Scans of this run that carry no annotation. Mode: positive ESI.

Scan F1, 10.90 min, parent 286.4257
| Ion m/z | I |
| ---: | ---: |
| 123.0612 | 19 |
| 135.0014 | 27 |
| 142.0787 | 28 |
| 149.0646 | 19 |
| 153.0016 | 27 |
| 192.8691 | 18 |
| 220.9843 | 19 |
| 233.8989 | 24 |
| 245.8712 | 20 |
| 253.2234 | 27 |
| 262.0027 | 17 |
| 268.9602 | 17 |
| 284.0938 | 18 |
| 284.2915 | 100 |
| 284.3250 | 14 |

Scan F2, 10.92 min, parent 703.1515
| Ion m/z | I |
| ---: | ---: |
| 129.9877 | 7 |
| 158.9628 | 39 |
| 226.9485 | 100 |
| 227.9498 | 8 |
| 253.8820 | 9 |
| 297.1903 | 8 |
| 330.2340 | 8 |
| 354.0889 | 7 |
| 362.9241 | 24 |
| 401.2271 | 8 |
| 430.9084 | 78 |
| 431.9163 | 14 |
| 447.9008 | 8 |
| 482.8055 | 8 |
| 498.9008 | 45 |
| 529.4435 | 8 |
| 566.8810 | 16 |
| 568.8960 | 8 |
| 569.4134 | 8 |
| 668.8262 | 8 |
| 669.4531 | 8 |
| 701.4764 | 8 |

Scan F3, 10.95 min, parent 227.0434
| Ion m/z | I |
| ---: | ---: |
| 90.9746 | 18 |
| 114.9572 | 8 |
| 115.9622 | 11 |
| 116.9774 | 7 |
| 126.9678 | 7 |
| 140.9957 | 8 |
| 143.9595 | 11 |
| 157.9737 | 10 |
| 158.9626 | 100 |
| 161.9678 | 18 |
| 162.9670 | 7 |
| 163.9630 | 8 |
| 177.1105 | 9 |
| 179.9767 | 9 |
| 182.8955 | 9 |
| 183.0812 | 9 |
| 184.9880 | 10 |
| 185.9354 | 12 |
| 204.9661 | 9 |
| 225.1089 | 8 |
| 225.1374 | 8 |
| 225.1862 | 7 |

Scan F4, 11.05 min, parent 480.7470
| Ion m/z | I |
| ---: | ---: |
| 119.8637 | 88 |
| 226.9443 | 75 |
| 232.1369 | 70 |
| 243.9449 | 84 |
| 270.3093 | 77 |
| 275.1630 | 80 |
| 278.0321 | 78 |
| 342.2380 | 80 |
| 353.0862 | 70 |
| 366.9761 | 77 |
| 374.7049 | 75 |
| 381.2660 | 94 |
| 415.1932 | 72 |
| 415.2541 | 69 |
| 438.9676 | 69 |
| 441.2957 | 75 |
| 444.0979 | 94 |
| 460.4828 | 69 |
| 474.2957 | 88 |
| 478.1996 | 97 |
| 478.2759 | 73 |
| 478.5339 | 100 |

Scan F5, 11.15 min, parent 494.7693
| Ion m/z | I |
| ---: | ---: |
| 158.9626 | 14 |
| 177.9079 | 4 |
| 226.9499 | 100 |
| 242.2832 | 5 |
| 254.2875 | 4 |
| 270.3130 | 7 |
| 292.9566 | 4 |
| 294.9384 | 8 |
| 324.8604 | 4 |
| 362.9250 | 16 |
| 400.9632 | 4 |
| 412.7631 | 4 |
| 415.5005 | 5 |
| 422.1013 | 5 |
| 425.1596 | 4 |
| 430.9244 | 7 |
| 450.7216 | 4 |
| 452.4721 | 5 |
| 460.0719 | 4 |
| 483.9682 | 5 |
| 492.4760 | 5 |
| 492.5477 | 13 |

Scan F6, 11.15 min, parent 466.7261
| Ion m/z | I |
| ---: | ---: |
| 103.9798 | 55 |
| 140.9586 | 73 |
| 214.2515 | 52 |
| 226.9483 | 100 |
| 227.2540 | 54 |
| 242.2811 | 79 |
| 284.8076 | 61 |
| 287.8312 | 62 |
| 313.0871 | 51 |
| 394.1669 | 66 |
| 397.1314 | 51 |
| 450.4344 | 58 |

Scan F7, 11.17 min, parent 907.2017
| Ion m/z | I |
| ---: | ---: |
| 158.9627 | 11 |
| 226.9488 | 100 |
| 227.9503 | 11 |
| 242.9214 | 11 |
| 263.1303 | 8 |
| 277.1762 | 9 |
| 294.9360 | 15 |
| 311.2589 | 8 |
| 362.9247 | 16 |
| 430.9166 | 24 |
| 438.5123 | 7 |
| 454.3705 | 7 |
| 475.8343 | 8 |
| 494.5640 | 7 |
| 498.9057 | 9 |
| 508.5728 | 8 |
| 566.8890 | 8 |
| 634.8724 | 36 |
| 702.8688 | 23 |
| 738.9210 | 7 |
| 770.8455 | 26 |
| 838.8401 | 11 |

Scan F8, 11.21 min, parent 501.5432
| Ion m/z | I |
| ---: | ---: |
| 153.8124 | 7 |
| 158.9606 | 48 |
| 174.9589 | 10 |
| 186.8918 | 7 |
| 199.0302 | 8 |
| 226.9497 | 100 |
| 227.9614 | 9 |
| 230.0016 | 6 |
| 251.1724 | 7 |
| 294.9355 | 15 |
| 316.0384 | 7 |
| 320.8581 | 8 |
| 321.8593 | 10 |
| 362.9256 | 39 |
| 363.9325 | 10 |
| 368.7472 | 10 |
| 388.8571 | 15 |
| 430.9120 | 10 |
| 453.3587 | 6 |
| 498.2878 | 10 |
| 498.9188 | 8 |
| 499.3167 | 6 |

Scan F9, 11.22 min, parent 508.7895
| Ion m/z | I |
| ---: | ---: |
| 63.0432 | 55 |
| 155.1803 | 53 |
| 158.9709 | 76 |
| 174.9327 | 55 |
| 228.2399 | 63 |
| 242.2436 | 53 |
| 256.2692 | 55 |
| 256.8812 | 72 |
| 257.2608 | 61 |
| 258.2480 | 61 |
| 270.2640 | 55 |
| 270.3094 | 59 |
| 284.2941 | 65 |
| 292.8027 | 60 |
| 335.2182 | 55 |
| 372.2521 | 56 |
| 413.9987 | 61 |
| 439.1421 | 100 |
| 465.1883 | 77 |
| 470.3094 | 68 |
| 471.7929 | 77 |
| 506.5345 | 60 |

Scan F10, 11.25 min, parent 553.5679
| Ion m/z | I |
| ---: | ---: |
| 158.9643 | 5 |
| 226.9471 | 6 |
| 352.8968 | 5 |
| 442.2204 | 3 |
| 497.2787 | 100 |
| 498.2806 | 55 |
| 499.2806 | 10 |
| 508.5399 | 3 |
| 550.5848 | 5 |
| 550.6262 | 9 |
| 550.6989 | 4 |
| 551.3578 | 4 |
| 551.6282 | 8 |

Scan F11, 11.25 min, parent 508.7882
| Ion m/z | I |
| ---: | ---: |
| 136.0530 | 57 |
| 158.9622 | 67 |
| 242.2774 | 53 |
| 252.8682 | 57 |
| 256.2657 | 53 |
| 271.3213 | 71 |
| 284.2963 | 69 |
| 319.0132 | 56 |
| 359.0602 | 100 |
| 372.1618 | 57 |
| 389.2845 | 57 |
| 400.9564 | 60 |
| 408.7878 | 69 |
| 420.7300 | 54 |
| 433.3866 | 57 |
| 439.1529 | 83 |
| 452.7910 | 65 |
| 463.0699 | 56 |
| 466.4967 | 64 |
| 468.9548 | 56 |
| 487.8162 | 65 |
| 493.8779 | 60 |

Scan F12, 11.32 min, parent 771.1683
| Ion m/z | I |
| ---: | ---: |
| 90.9742 | 6 |
| 158.9607 | 38 |
| 226.9512 | 100 |
| 227.9518 | 13 |
| 230.9598 | 7 |
| 239.2338 | 8 |
| 362.9262 | 11 |
| 430.9131 | 61 |
| 456.9896 | 6 |
| 459.9081 | 7 |
| 466.2282 | 13 |
| 468.9605 | 7 |
| 498.8996 | 41 |
| 500.9068 | 7 |
| 551.1460 | 9 |
| 566.8914 | 20 |
| 567.8971 | 11 |
| 587.3607 | 7 |
| 592.3577 | 7 |
| 634.8824 | 20 |
| 635.8928 | 11 |
| 702.8611 | 11 |

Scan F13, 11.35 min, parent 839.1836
| Ion m/z | I |
| ---: | ---: |
| 95.0831 | 7 |
| 216.9246 | 6 |
| 226.9487 | 100 |
| 227.9527 | 24 |
| 294.9407 | 15 |
| 301.1703 | 7 |
| 362.9241 | 10 |
| 363.9229 | 7 |
| 371.1672 | 7 |
| 389.1602 | 6 |
| 430.9091 | 31 |
| 431.9602 | 6 |
| 498.9061 | 10 |
| 503.2543 | 7 |
| 566.8871 | 38 |
| 567.8935 | 6 |
| 582.0010 | 6 |
| 634.8738 | 26 |
| 702.8570 | 32 |
| 770.8586 | 13 |
| 796.7836 | 6 |
| 837.5491 | 8 |

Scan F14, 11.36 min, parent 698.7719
| Ion m/z | I |
| ---: | ---: |
| 134.9972 | 9 |
| 158.9585 | 28 |
| 226.0900 | 10 |
| 226.9494 | 100 |
| 287.0301 | 8 |
| 311.2875 | 8 |
| 312.3536 | 10 |
| 356.1866 | 9 |
| 357.1523 | 8 |
| 359.3669 | 8 |
| 362.9205 | 21 |
| 420.8825 | 9 |
| 422.8770 | 8 |
| 430.9129 | 56 |
| 465.2150 | 8 |
| 490.8771 | 9 |
| 498.8952 | 11 |
| 516.7531 | 9 |
| 566.8872 | 28 |
| 583.8891 | 10 |
| 632.8510 | 8 |
| 669.4592 | 9 |

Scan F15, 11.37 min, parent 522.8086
| Ion m/z | I |
| ---: | ---: |
| 146.9810 | 52 |
| 158.9697 | 55 |
| 182.8913 | 90 |
| 184.8915 | 68 |
| 216.9224 | 55 |
| 226.9470 | 57 |
| 253.2882 | 52 |
| 254.2835 | 55 |
| 257.2750 | 71 |
| 270.3133 | 92 |
| 282.3174 | 52 |
| 320.8590 | 58 |
| 326.3535 | 58 |
| 330.8407 | 94 |
| 362.2596 | 69 |
| 388.8533 | 86 |
| 456.8392 | 81 |
| 489.3369 | 75 |
| 520.2891 | 58 |
| 520.3435 | 69 |
| 520.5424 | 55 |
| 520.5764 | 100 |

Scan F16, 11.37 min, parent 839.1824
| Ion m/z | I |
| ---: | ---: |
| 107.9090 | 6 |
| 158.9628 | 18 |
| 159.9668 | 7 |
| 226.9505 | 100 |
| 291.1898 | 6 |
| 294.9373 | 14 |
| 362.9275 | 13 |
| 363.0212 | 6 |
| 368.2148 | 6 |
| 430.9158 | 23 |
| 482.5686 | 6 |
| 498.9017 | 14 |
| 548.9640 | 6 |
| 566.8889 | 20 |
| 567.8959 | 7 |
| 634.8839 | 11 |
| 702.8664 | 43 |
| 702.9470 | 6 |
| 770.8613 | 11 |
| 777.5592 | 6 |
| 837.5552 | 12 |
| 837.5985 | 7 |

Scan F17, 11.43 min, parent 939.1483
| Ion m/z | I |
| ---: | ---: |
| 158.1920 | 10 |
| 158.9612 | 16 |
| 199.1236 | 11 |
| 226.9495 | 100 |
| 242.9299 | 10 |
| 269.9966 | 11 |
| 327.0033 | 10 |
| 362.9244 | 24 |
| 430.9196 | 12 |
| 437.2016 | 14 |
| 495.5718 | 14 |
| 498.9021 | 12 |
| 566.8918 | 20 |
| 634.8747 | 20 |
| 635.1661 | 10 |
| 667.7286 | 11 |
| 693.7797 | 10 |
| 765.8220 | 11 |
| 770.8621 | 11 |
| 838.8309 | 12 |
| 892.7209 | 11 |
| 936.6702 | 10 |

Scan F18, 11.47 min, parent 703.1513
| Ion m/z | I |
| ---: | ---: |
| 107.1430 | 5 |
| 124.1476 | 5 |
| 158.9624 | 27 |
| 226.9502 | 100 |
| 227.9521 | 8 |
| 291.9253 | 5 |
| 313.8039 | 5 |
| 319.1526 | 5 |
| 325.8348 | 5 |
| 362.9258 | 22 |
| 430.9118 | 54 |
| 435.1708 | 6 |
| 498.9010 | 7 |
| 499.8937 | 6 |
| 500.8908 | 6 |
| 567.8874 | 5 |
| 669.4616 | 5 |
| 669.9688 | 6 |
| 698.9875 | 6 |
| 699.4875 | 12 |
| 699.9915 | 10 |
| 700.9882 | 6 |

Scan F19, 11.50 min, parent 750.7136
| Ion m/z | I |
| ---: | ---: |
| 158.9627 | 16 |
| 158.9911 | 9 |
| 226.9493 | 36 |
| 263.1282 | 9 |
| 362.9209 | 12 |
| 430.2119 | 9 |
| 430.9123 | 18 |
| 431.9153 | 12 |
| 494.5755 | 11 |
| 498.8884 | 17 |
| 575.1223 | 9 |
| 608.8953 | 10 |
| 661.8271 | 8 |
| 672.4041 | 9 |
| 708.3933 | 11 |
| 709.3762 | 100 |
| 710.3836 | 93 |
| 711.3784 | 63 |
| 712.3776 | 27 |
| 713.3834 | 19 |
| 747.8411 | 8 |
| 748.8497 | 9 |

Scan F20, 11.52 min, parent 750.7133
| Ion m/z | I |
| ---: | ---: |
| 92.9762 | 8 |
| 95.9253 | 8 |
| 132.9866 | 8 |
| 226.9496 | 15 |
| 258.2809 | 8 |
| 329.2387 | 12 |
| 351.1727 | 10 |
| 355.9994 | 8 |
| 362.9207 | 13 |
| 430.9093 | 16 |
| 444.8387 | 9 |
| 456.8375 | 8 |
| 481.2225 | 9 |
| 685.4366 | 8 |
| 709.3778 | 100 |
| 709.5137 | 10 |
| 710.3849 | 38 |
| 711.3762 | 49 |
| 712.3866 | 24 |
| 746.8381 | 11 |
| 747.8460 | 10 |
| 748.8594 | 11 |

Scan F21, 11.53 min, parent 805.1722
| Ion m/z | I |
| ---: | ---: |
| 49.9275 | 9 |
| 146.1142 | 16 |
| 158.9586 | 12 |
| 226.2640 | 9 |
| 226.9501 | 100 |
| 235.1249 | 11 |
| 242.9343 | 10 |
| 294.9397 | 13 |
| 354.1135 | 10 |
| 362.9265 | 26 |
| 368.2066 | 9 |
| 430.9089 | 36 |
| 430.9483 | 9 |
| 431.9154 | 14 |
| 454.1832 | 9 |
| 498.9047 | 16 |
| 566.8943 | 12 |
| 634.8786 | 21 |
| 770.8698 | 10 |
| 771.8646 | 11 |
| 801.5632 | 15 |
| 801.6198 | 16 |

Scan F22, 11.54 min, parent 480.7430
| Ion m/z | I |
| ---: | ---: |
| 147.1259 | 37 |
| 168.0754 | 37 |
| 184.8910 | 37 |
| 203.0407 | 35 |
| 213.1061 | 37 |
| 221.8296 | 36 |
| 226.9511 | 100 |
| 243.2899 | 36 |
| 256.2976 | 44 |
| 278.2899 | 37 |
| 286.3136 | 35 |
| 311.2024 | 38 |
| 343.1394 | 36 |
| 343.2242 | 39 |
| 344.1723 | 37 |
| 371.1637 | 90 |
| 372.9649 | 46 |
| 406.1117 | 41 |
| 413.2040 | 60 |
| 441.2921 | 44 |
| 478.0466 | 38 |
| 478.5370 | 58 |

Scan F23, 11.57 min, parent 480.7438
| Ion m/z | I |
| ---: | ---: |
| 141.1609 | 83 |
| 155.0697 | 60 |
| 158.9660 | 68 |
| 175.9538 | 68 |
| 228.2623 | 62 |
| 233.0734 | 78 |
| 242.2911 | 70 |
| 243.9546 | 83 |
| 256.2650 | 100 |
| 261.9271 | 65 |
| 278.8976 | 79 |
| 281.9047 | 60 |
| 284.8542 | 73 |
| 324.3438 | 62 |
| 324.3689 | 65 |
| 343.1309 | 70 |
| 415.0100 | 62 |
| 441.3004 | 75 |
| 450.7811 | 75 |
| 463.5316 | 76 |
| 472.9915 | 67 |
| 478.7299 | 86 |

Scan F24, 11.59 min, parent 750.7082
| Ion m/z | I |
| ---: | ---: |
| 157.1159 | 8 |
| 158.9671 | 13 |
| 226.9500 | 58 |
| 226.9956 | 11 |
| 329.2433 | 8 |
| 362.9250 | 13 |
| 430.9124 | 15 |
| 436.7770 | 9 |
| 446.8987 | 8 |
| 447.9019 | 13 |
| 523.4764 | 8 |
| 685.4308 | 9 |
| 693.3444 | 10 |
| 709.3781 | 100 |
| 710.3798 | 56 |
| 711.3801 | 75 |
| 712.3826 | 47 |
| 713.3693 | 9 |
| 746.8356 | 10 |
| 747.5458 | 14 |
| 747.8466 | 13 |
| 748.8644 | 10 |

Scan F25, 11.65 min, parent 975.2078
| Ion m/z | I |
| ---: | ---: |
| 99.0216 | 9 |
| 190.9932 | 11 |
| 226.1150 | 9 |
| 226.2406 | 9 |
| 226.9498 | 100 |
| 227.9537 | 16 |
| 267.0825 | 8 |
| 294.9390 | 14 |
| 321.2587 | 8 |
| 336.9130 | 8 |
| 357.8877 | 9 |
| 362.9245 | 27 |
| 364.9198 | 10 |
| 430.9131 | 33 |
| 430.9578 | 9 |
| 507.1611 | 12 |
| 566.8858 | 12 |
| 574.8348 | 10 |
| 702.8695 | 20 |
| 770.8471 | 20 |
| 804.8508 | 16 |
| 872.8442 | 10 |

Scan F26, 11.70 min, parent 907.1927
| Ion m/z | I |
| ---: | ---: |
| 133.8973 | 6 |
| 158.9633 | 14 |
| 206.1261 | 7 |
| 226.9493 | 100 |
| 227.9613 | 9 |
| 294.9342 | 11 |
| 336.9206 | 6 |
| 362.9250 | 23 |
| 363.9211 | 7 |
| 430.9118 | 41 |
| 431.9199 | 8 |
| 498.8958 | 18 |
| 566.8292 | 6 |
| 566.8839 | 21 |
| 583.9018 | 6 |
| 634.8755 | 40 |
| 635.0036 | 5 |
| 635.8795 | 8 |
| 702.8622 | 38 |
| 770.8536 | 27 |
| 772.8479 | 6 |
| 838.8389 | 11 |

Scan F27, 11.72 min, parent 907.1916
| Ion m/z | I |
| ---: | ---: |
| 158.9619 | 21 |
| 226.9499 | 100 |
| 227.9538 | 7 |
| 244.9511 | 7 |
| 294.9361 | 13 |
| 326.3443 | 7 |
| 357.2229 | 7 |
| 362.9277 | 38 |
| 404.9193 | 7 |
| 430.9108 | 12 |
| 431.9057 | 8 |
| 498.8962 | 11 |
| 525.8345 | 8 |
| 563.8500 | 7 |
| 566.8840 | 8 |
| 634.8719 | 36 |
| 636.8849 | 12 |
| 702.8623 | 18 |
| 707.9395 | 7 |
| 770.8525 | 22 |
| 838.8358 | 9 |
| 866.9001 | 8 |

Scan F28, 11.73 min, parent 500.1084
| Ion m/z | I |
| ---: | ---: |
| 88.9574 | 5 |
| 91.9779 | 6 |
| 158.9625 | 38 |
| 225.2011 | 6 |
| 226.9496 | 100 |
| 228.9612 | 6 |
| 252.8684 | 5 |
| 286.3181 | 6 |
| 289.0857 | 6 |
| 294.9374 | 15 |
| 311.3546 | 6 |
| 320.8652 | 6 |
| 362.8069 | 7 |
| 362.9265 | 11 |
| 363.9239 | 10 |
| 397.2441 | 6 |
| 430.9185 | 11 |
| 430.9923 | 6 |
| 456.4194 | 6 |
| 482.2519 | 7 |
| 496.5742 | 6 |
| 497.5777 | 6 |

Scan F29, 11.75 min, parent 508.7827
| Ion m/z | I |
| ---: | ---: |
| 216.9176 | 38 |
| 225.1175 | 45 |
| 226.9511 | 85 |
| 236.1283 | 45 |
| 254.2784 | 42 |
| 256.2635 | 61 |
| 257.2603 | 40 |
| 270.3075 | 37 |
| 284.2961 | 51 |
| 284.3250 | 80 |
| 294.9411 | 42 |
| 304.9017 | 57 |
| 306.9022 | 47 |
| 308.8912 | 59 |
| 328.3568 | 37 |
| 371.1596 | 68 |
| 439.1458 | 100 |
| 490.0438 | 37 |
| 501.2160 | 49 |
| 502.8969 | 42 |
| 506.5197 | 45 |
| 506.5685 | 76 |

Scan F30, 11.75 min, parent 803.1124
| Ion m/z | I |
| ---: | ---: |
| 116.0380 | 9 |
| 158.9617 | 14 |
| 226.9501 | 100 |
| 242.9249 | 10 |
| 252.1633 | 9 |
| 253.0963 | 10 |
| 267.1940 | 11 |
| 329.2481 | 10 |
| 362.9259 | 19 |
| 430.9148 | 38 |
| 430.9580 | 10 |
| 437.1737 | 10 |
| 490.8150 | 10 |
| 498.9011 | 38 |
| 522.4134 | 9 |
| 565.3584 | 9 |
| 566.8856 | 15 |
| 634.8862 | 19 |
| 702.8634 | 13 |
| 799.6356 | 16 |
| 800.5071 | 9 |
| 800.6442 | 21 |

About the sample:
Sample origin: Cyanobacteria
Mass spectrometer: maXis
Preparation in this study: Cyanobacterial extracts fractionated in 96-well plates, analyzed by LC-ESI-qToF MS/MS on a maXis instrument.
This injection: method: LC-ESI-qToF MS/MS, maXis
Project: Cyanobacteria
Accession: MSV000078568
